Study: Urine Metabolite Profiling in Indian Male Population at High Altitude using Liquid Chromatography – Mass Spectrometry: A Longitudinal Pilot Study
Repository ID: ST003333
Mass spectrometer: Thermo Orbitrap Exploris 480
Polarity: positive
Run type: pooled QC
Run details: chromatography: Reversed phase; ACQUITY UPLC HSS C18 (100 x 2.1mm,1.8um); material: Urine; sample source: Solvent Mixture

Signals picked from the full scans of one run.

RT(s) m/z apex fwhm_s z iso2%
60 204.1363 2.6e6 5 - -
60 470.1095 2.5e6 11 - -
60 155.0453 2.2e6 7 - -
60 253.0798 2.2e6 5 - -
61 154.0613 1.6e7 4 - -
61 178.0534 1.5e7 6 1 -
61 357.0505 1.5e7 5 1 -
61 339.1416 1.5e7 5 - -
61 136.0482 1.4e7 8 - -
61 112.0506 1.1e7 4 - -
61 208.0719 7.0e6 7 - -
61 451.1578 6.5e6 3 - -
61 368.1570 6.3e6 6 - -
61 252.9724 5.4e6 4 - -
61 236.9984 4.5e6 5 - -
61 190.0614 3.3e6 4 - -
61 395.0064 3.2e6 6 - -
61 192.0327 2.8e6 4 - -
61 328.1143 2.7e6 6 - -
61 166.0864 2.4e6 11 - -
61 280.1393 2.4e6 7 - -
61 210.0876 2.3e6 5 - -
61 364.1176 2.2e6 5 - -
61 128.1071 2.1e6 5 - -
62 181.0722 2.0e7 7 1 -
62 231.0978 1.8e7 12 1 -
62 172.0970 1.6e7 5 - -
62 341.0476 1.6e7 5 1 8
62 126.0663 1.6e7 4 - -
62 168.1133 1.4e7 4 - -
62 145.1337 1.2e7 4 - -
62 163.1231 1.1e7 5 - -
62 286.1512 8.8e6 4 - -
62 212.0048 8.8e6 5 - -
62 199.0828 8.0e6 8 1 -
62 123.0554 8.0e6 5 - -
62 255.1342 7.9e6 5 - -
62 302.0874 7.8e6 6 - -
62 182.0813 7.4e6 4 - -
62 142.0864 7.1e6 9 - -
62 243.1455 6.7e6 4 - -
62 157.0722 6.7e6 14 - -
62 344.1456 6.3e6 5 - -
62 300.2285 3.8e6 5 - -
62 335.0687 3.5e6 4 - -
62 184.1082 3.3e6 3 - -
62 274.0925 3.2e6 5 - -
62 851.2648 2.9e6 5 - -
62 315.1780 2.8e6 8 - -
62 357.2137 2.7e6 6 - -
62 416.1307 2.6e6 9 - -
62 137.0268 2.6e6 9 - -
62 406.1825 2.5e6 8 - -
62 241.0797 2.5e6 4 - -
62 313.0525 2.5e6 8 - -
62 173.0559 2.3e6 5 - -
62 343.1616 2.3e6 7 - -
62 155.0817 2.2e6 9 - -
62 206.0483 2.2e6 8 - -
62 290.1350 2.2e6 4 - -
62 163.0867 2.1e6 3 - -
62 121.0397 2.1e6 5 - -
63 286.1401 1.8e7 5 1 -
63 247.1404 1.7e7 5 - -
63 351.1589 1.6e7 8 1 -
63 150.0774 1.6e7 4 - -
63 210.0611 1.1e7 4 - -
63 273.1084 6.6e6 5 - -
63 407.0439 6.0e6 4 - -
63 206.1137 4.4e6 6 - -
63 243.1707 3.9e6 4 - -
63 145.0497 3.8e6 4 - -
63 219.0978 3.6e6 8 - -
63 193.0345 3.5e6 4 - -
63 175.0239 2.7e6 5 - -
63 244.0931 2.5e6 6 - -
63 182.0676 2.4e6 6 - -
64 243.2070 1.9e7 5 1 -
64 250.0383 1.3e7 7 1 -
64 283.1172 4.9e6 4 - -
64 327.1303 4.3e6 5 - -
64 313.0646 3.7e6 5 - -
64 337.0644 3.6e6 7 - -
64 226.3719 3.4e6 29 - -
64 291.0827 2.6e6 5 - -
64 103.1249 2.4e6 6 - -
65 239.2252 1.6e7 4 1 32
65 150.0585 1.4e7 4 - -
65 138.0551 7.1e6 9 - -
65 168.0656 5.6e6 6 - -
65 186.0763 4.4e6 11 - -
65 226.0688 3.7e6 5 - -
65 255.1455 3.0e6 5 - -
66 160.0970 1.2e7 7 - -
66 469.1064 9.8e6 6 - -
66 167.0696 7.4e6 4 - -
66 133.0319 4.5e6 13 - -
66 167.0565 3.7e6 4 - -
66 206.0120 3.7e6 8 - -
66 171.1493 3.2e6 9 - -
